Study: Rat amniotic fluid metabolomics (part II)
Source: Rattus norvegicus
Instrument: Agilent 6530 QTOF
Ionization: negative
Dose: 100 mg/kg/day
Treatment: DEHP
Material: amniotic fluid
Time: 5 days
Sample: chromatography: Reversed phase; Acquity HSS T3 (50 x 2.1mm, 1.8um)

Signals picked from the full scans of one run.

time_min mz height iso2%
24.46 838.601 1.1e3 70
24.46 414.887 9.0e2 -
24.47 197.808 2.1e3 -
24.47 842.550 2.1e3 55
24.47 217.865 1.1e3 -
24.47 199.805 9.4e2 -
24.48 920.565 2.2e3 -
24.48 982.531 9.6e2 -
24.49 102.953 2.4e3 -
24.50 790.560 1.4e3 -
24.50 594.212 1.4e3 -
24.51 600.245 4.8e3 73
24.51 590.217 3.9e3 95
24.51 586.265 3.7e3 74
24.51 596.294 2.7e3 38
24.52 814.500 4.1e3 17
24.52 393.166 2.0e3 -
24.52 876.469 1.8e3 -
24.52 882.485 1.4e3 -
24.52 804.474 1.3e3 -
24.52 278.896 9.5e2 -
24.53 473.401 4.5e3 -
24.53 102.933 3.3e3 -
24.53 876.478 1.9e3 19
24.53 519.404 1.8e3 -
24.53 944.459 1.6e3 -
24.53 175.960 1.0e3 -
24.53 260.912 9.2e2 -
24.54 828.577 4.2e3 22
24.54 391.291 1.3e3 -
24.54 140.901 1.2e3 -
24.54 598.498 1.1e3 -
24.56 362.941 1.8e3 -
24.56 198.931 1.2e3 -
24.56 348.950 1.0e3 -
24.58 911.571 2.1e3 21
24.58 973.545 1.7e3 -
24.59 905.560 2.1e3 -
24.59 137.896 1.1e3 -
24.59 135.898 2.7e3 -
24.59 833.557 1.5e3 47
24.59 861.550 1.4e3 -
24.59 901.552 9.3e2 -
24.60 788.977 3.8e3 -
24.60 172.869 2.6e3 -
24.60 248.963 2.4e3 -
24.60 838.597 2.2e3 -
24.60 434.237 1.6e3 -
24.60 606.197 1.4e3 92
24.60 126.881 1.3e3 -
24.60 848.626 1.1e3 -
24.60 892.621 1.0e3 -
24.60 501.290 1.0e3 -
24.60 167.836 9.9e2 -
24.60 562.297 9.4e2 -
24.60 213.914 9.4e2 -
24.60 367.222 9.3e2 -
24.61 906.593 4.4e3 54
24.61 110.976 3.4e3 -
24.61 774.612 3.1e3 -
24.61 211.918 3.1e3 -
24.61 670.472 3.0e3 20
24.61 293.179 2.8e3 -
24.61 554.258 2.6e3 -
24.61 520.243 2.6e3 -
24.61 393.171 2.3e3 -
24.61 886.552 2.0e3 -
24.61 215.034 2.0e3 -
24.61 153.869 1.8e3 -
24.61 500.296 1.6e3 -
24.61 179.899 1.3e3 -
24.61 145.032 1.3e3 -
24.61 484.275 1.3e3 -
24.61 180.898 1.3e3 -
24.61 483.279 1.2e3 -
24.61 339.200 1.2e3 -
24.61 762.565 1.1e3 -
24.61 221.944 1.0e3 -
24.61 502.271 9.9e2 -
24.61 512.281 9.8e2 -
24.61 217.031 9.7e2 -
24.61 410.236 9.4e2 -
24.62 566.247 4.4e3 38
24.62 542.239 3.7e3 90
24.62 170.871 3.0e3 -
24.62 560.216 2.8e3 -
24.62 164.837 2.4e3 -
24.62 790.506 2.2e3 -
24.62 165.895 2.1e3 -
24.62 606.202 1.5e3 86
24.62 169.833 1.4e3 -
24.62 155.866 1.2e3 -
24.63 620.221 1.2e3 80
24.63 171.866 1.0e3 -
24.64 550.186 4.8e3 -
24.64 355.156 1.2e3 -
24.64 162.932 1.1e3 -
24.66 840.531 1.7e3 -
24.66 841.554 1.1e3 -
24.67 851.629 2.0e3 -
24.68 976.507 3.7e3 18
24.68 904.525 1.3e3 -
24.68 982.526 1.3e3 -
24.68 837.551 1.0e3 -
24.69 908.518 4.3e3 -
24.69 914.536 3.4e3 21
24.69 403.163 1.4e3 -
24.69 966.483 1.2e3 51
24.69 838.531 1.1e3 -
24.69 586.493 9.4e2 -
24.69 698.911 1.2e3 -
24.69 209.918 1.1e3 -
24.69 221.902 1.1e3 -
24.70 163.929 1.7e3 -
24.70 348.949 1.6e3 -
24.70 367.359 1.3e3 -
24.70 232.919 1.2e3 -
24.71 149.993 9.3e2 -
24.72 393.164 2.0e3 -
24.73 174.869 1.5e3 -
24.73 269.838 1.1e3 -
24.74 816.523 1.6e3 -
24.74 195.811 1.6e3 -
24.74 508.874 1.0e3 -
24.74 818.544 9.2e2 -
24.74 102.953 2.3e3 -
24.74 191.862 1.8e3 -
24.74 352.920 1.8e3 -
24.74 217.866 9.9e2 -
24.76 812.580 3.3e3 -
24.76 232.919 1.2e3 -
24.76 233.860 9.7e2 -
24.77 195.814 1.8e3 -
24.77 199.806 1.1e3 -
24.77 802.578 1.0e3 -
24.77 801.608 9.9e2 -
24.78 886.551 1.5e3 -
24.78 717.529 1.2e3 -
24.78 199.803 1.0e3 -
24.79 716.523 1.4e3 -
24.79 189.869 1.0e3 -
24.79 301.237 1.0e3 -
24.79 788.576 9.2e2 -
24.79 192.928 3.8e3 -
24.79 227.201 3.1e3 -
24.79 203.972 3.0e3 -
24.79 134.864 2.7e3 -
24.79 148.929 2.0e3 -
24.80 219.954 1.3e3 -
24.80 193.943 1.1e3 -
24.81 379.268 2.7e3 -
24.81 148.933 1.9e3 -
24.81 930.524 1.6e3 54
24.81 540.314 1.5e3 -
24.81 992.496 1.3e3 59
24.81 215.956 1.1e3 -
24.81 515.289 9.9e2 -
24.82 940.549 4.6e3 21
24.82 231.931 2.5e3 -
24.82 391.288 2.1e3 -
24.82 924.510 1.3e3 50
24.82 400.159 1.1e3 -
24.82 85.947 1.0e3 -
24.83 428.188 3.4e3 -
24.83 862.539 3.2e3 48
24.83 194.925 1.7e3 -
24.83 890.523 1.7e3 24
24.83 159.979 1.4e3 -
24.83 400.155 9.4e2 -
24.83 376.924 9.3e2 -
24.84 429.189 1.0e3 -
24.84 180.899 9.1e2 -
24.84 362.946 3.1e3 -
24.84 207.923 2.8e3 -
24.85 182.900 2.2e3 -
24.85 352.918 1.8e3 -
24.85 338.909 1.2e3 -
24.85 140.900 1.2e3 -
24.86 128.880 2.0e3 -
24.87 777.612 4.8e3 -
24.87 778.605 3.2e3 -
24.87 284.267 1.5e3 -
24.87 845.595 1.3e3 -
24.87 767.580 1.0e3 -
24.87 779.592 1.0e3 -
24.87 363.947 9.6e2 -
24.88 790.540 1.1e3 -
24.88 179.842 1.1e3 -
24.88 175.958 9.7e2 -
24.89 191.861 1.8e3 -
24.89 827.622 1.0e3 -
24.89 138.895 3.4e3 -
24.89 877.643 1.7e3 -
24.89 828.588 1.0e3 -
24.89 827.629 9.6e2 -
24.90 838.595 3.4e3 32
24.90 946.585 1.3e3 -
24.90 233.860 1.3e3 -
24.90 269.840 1.1e3 -
24.91 748.531 2.6e3 -
24.92 508.879 9.7e2 -
24.93 134.892 4.7e3 -
24.93 201.888 4.2e3 -
24.94 101.024 2.5e3 -
24.94 742.538 1.5e3 -
24.94 135.901 1.4e3 -
24.94 327.188 2.1e3 -
24.94 232.917 1.5e3 -
24.95 369.238 1.3e3 -
24.96 344.093 1.1e3 -
24.98 256.236 2.2e3 -
24.98 403.163 1.6e3 -
24.98 834.528 1.5e3 24
24.98 187.935 9.5e2 -
24.99 788.972 9.6e2 -
24.99 328.896 9.2e2 -
24.99 134.864 2.6e3 -
24.99 967.003 1.2e3 -
24.99 429.190 1.1e3 -
24.99 902.519 9.7e2 -
25.00 984.549 4.8e3 22
25.00 159.947 3.6e3 -
25.00 912.549 2.5e3 58
25.00 456.217 1.5e3 -
25.00 980.536 1.4e3 57
25.00 400.157 1.1e3 -
25.01 990.565 3.8e3 23
25.01 193.941 1.2e3 -
25.01 974.515 1.0e3 -
25.02 173.958 4.7e3 -
25.02 571.497 2.5e3 37
25.02 209.921 1.3e3 -
25.02 667.472 1.3e3 -
25.02 215.957 1.1e3 -
25.03 800.626 3.9e3 21
25.03 348.949 1.6e3 -
25.03 581.528 9.7e2 -
25.03 171.947 9.4e2 -
25.03 260.907 9.4e2 -
25.04 790.597 4.0e3 57
25.04 886.564 2.4e3 -
25.04 148.931 1.7e3 -
25.04 269.248 1.0e3 -
25.04 376.926 9.8e2 -
25.04 221.902 1.2e3 -
25.05 184.899 1.7e3 -
25.06 696.487 2.9e3 21
25.07 960.549 2.4e3 25
25.07 171.139 2.3e3 -
25.07 888.555 1.6e3 49
25.07 916.538 1.0e3 39
25.08 820.564 4.1e3 45
25.08 961.551 1.1e3 -
25.09 966.565 2.1e3 -
25.09 348.951 1.3e3 -
25.09 381.261 1.1e3 -
25.09 195.812 1.7e3 -
25.10 130.878 1.7e3 -
25.10 381.373 1.3e3 -
25.10 127.871 1.0e3 -
25.10 187.874 9.8e2 -
25.11 248.964 2.0e3 -
25.11 179.841 9.8e2 -
25.12 271.837 1.3e3 -
25.13 853.644 1.7e3 -
25.13 195.849 1.2e3 -
25.14 203.885 2.8e3 -
25.14 880.607 1.4e3 28
25.14 233.860 1.1e3 -
25.15 102.953 2.4e3 -
25.15 446.903 9.7e2 -
25.15 816.616 9.2e2 -
25.16 750.544 3.3e3 16
25.16 832.580 1.5e3 -
25.16 768.520 1.2e3 -
25.17 764.581 3.9e3 18
25.17 699.478 9.9e2 -
25.18 278.895 1.1e3 -
25.18 162.931 1.1e3 -
25.19 508.872 9.4e2 -
25.20 414.888 1.2e3 -
25.21 393.167 1.8e3 -
25.23 842.534 2.9e3 29
25.23 904.501 1.4e3 -
25.23 972.489 1.3e3 28
25.24 378.918 1.8e3 -
25.24 269.842 9.8e2 -
25.24 188.901 1.3e3 -
25.24 910.522 1.1e3 -
25.27 368.890 9.3e2 -
25.27 675.476 9.3e2 -
25.30 576.217 1.6e3 -
25.30 379.268 1.5e3 -
25.30 584.251 1.4e3 69
25.30 780.567 1.2e3 -
25.30 260.903 1.1e3 -
25.31 574.221 1.6e3 -
25.31 362.945 1.5e3 -
25.32 726.545 2.0e3 -
25.32 858.589 1.9e3 -
25.32 162.932 1.2e3 -
25.32 189.918 9.1e2 -
25.33 102.937 4.0e3 -
25.33 148.931 1.1e3 -
25.34 856.608 2.3e3 -
25.34 871.618 1.8e3 -
25.34 207.923 1.7e3 -
25.34 795.595 9.5e2 -
25.34 793.603 1.3e3 -
25.36 248.964 2.0e3 -
25.36 818.533 1.5e3 -
25.36 602.527 1.3e3 41
25.36 195.811 1.3e3 -
25.36 362.938 1.2e3 -
25.37 842.628 2.2e3 -
25.37 852.665 1.4e3 -
25.37 194.924 1.1e3 -
25.37 508.875 1.1e3 -
25.37 844.620 1.1e3 -
25.38 852.656 1.8e3 -
25.38 938.602 1.8e3 44
25.38 698.502 1.6e3 -
25.40 269.840 1.1e3 -
25.40 246.887 9.8e2 -
25.43 215.871 9.5e2 -
25.45 874.580 2.1e3 -
25.45 195.812 2.0e3 -
25.46 796.569 1.6e3 44
25.46 942.568 9.8e2 -
25.48 830.647 1.1e3 -
25.49 886.555 1.8e3 -
25.49 184.906 1.2e3 -
25.50 218.957 1.4e3 -
25.52 776.560 2.2e3 -
25.52 372.901 1.6e3 -
25.52 260.904 1.3e3 -
25.52 327.185 1.2e3 -
25.53 284.924 1.2e3 -
25.54 857.608 1.3e3 -
25.54 393.171 1.2e3 -
25.54 284.878 2.5e3 -
25.54 287.836 1.1e3 -
25.55 102.938 4.2e3 -
25.55 482.874 1.0e3 -
25.57 249.842 1.1e3 -
25.57 826.553 1.1e3 -
25.57 840.620 1.0e3 -
25.57 149.993 1.0e3 -
25.57 245.894 9.5e2 -
25.58 189.917 1.1e3 -
25.59 149.919 1.7e3 -
25.59 830.642 1.2e3 -
25.59 194.925 9.5e2 -
25.60 744.556 2.3e3 -
25.60 162.932 1.0e3 -
25.61 829.644 2.0e3 -
25.63 191.861 3.2e3 -
25.63 968.588 1.0e3 -
25.64 822.581 2.3e3 43
25.64 962.566 1.5e3 -
25.64 184.901 1.2e3 -
25.64 890.568 1.0e3 -
25.64 340.203 9.6e2 -
25.64 900.595 2.7e3 20
25.64 260.902 1.4e3 -
25.64 195.847 1.2e3 -
25.65 197.809 2.5e3 -
25.65 968.577 1.3e3 32
25.65 362.944 1.3e3 -
25.65 391.287 1.1e3 -
25.65 918.556 9.2e2 -
25.66 268.853 1.2e3 -
25.67 246.888 1.0e3 -
25.68 121.905 2.0e3 -
25.68 352.918 1.2e3 -
25.68 189.918 1.0e3 -
25.68 231.930 9.8e2 -
25.69 159.947 2.0e3 -
25.69 651.476 1.3e3 56
25.69 174.873 1.0e3 -
25.69 148.937 9.9e2 -
25.69 249.846 9.0e2 -
25.69 923.648 2.9e3 -
25.69 991.636 1.1e3 -
25.69 199.804 1.1e3 -
25.69 169.835 9.8e2 -
25.69 913.615 9.5e2 -
25.70 135.898 1.6e3 -
25.70 278.887 1.4e3 -
25.71 289.917 1.4e3 -
25.71 941.607 1.3e3 38
25.71 805.643 9.7e2 -
25.71 167.837 9.6e2 -
25.72 985.616 1.6e3 -
25.73 845.632 2.6e3 55
25.75 508.875 1.2e3 -
25.75 300.900 1.0e3 -
25.78 776.559 1.2e3 -
25.78 231.927 1.0e3 -
25.78 395.391 9.1e2 -
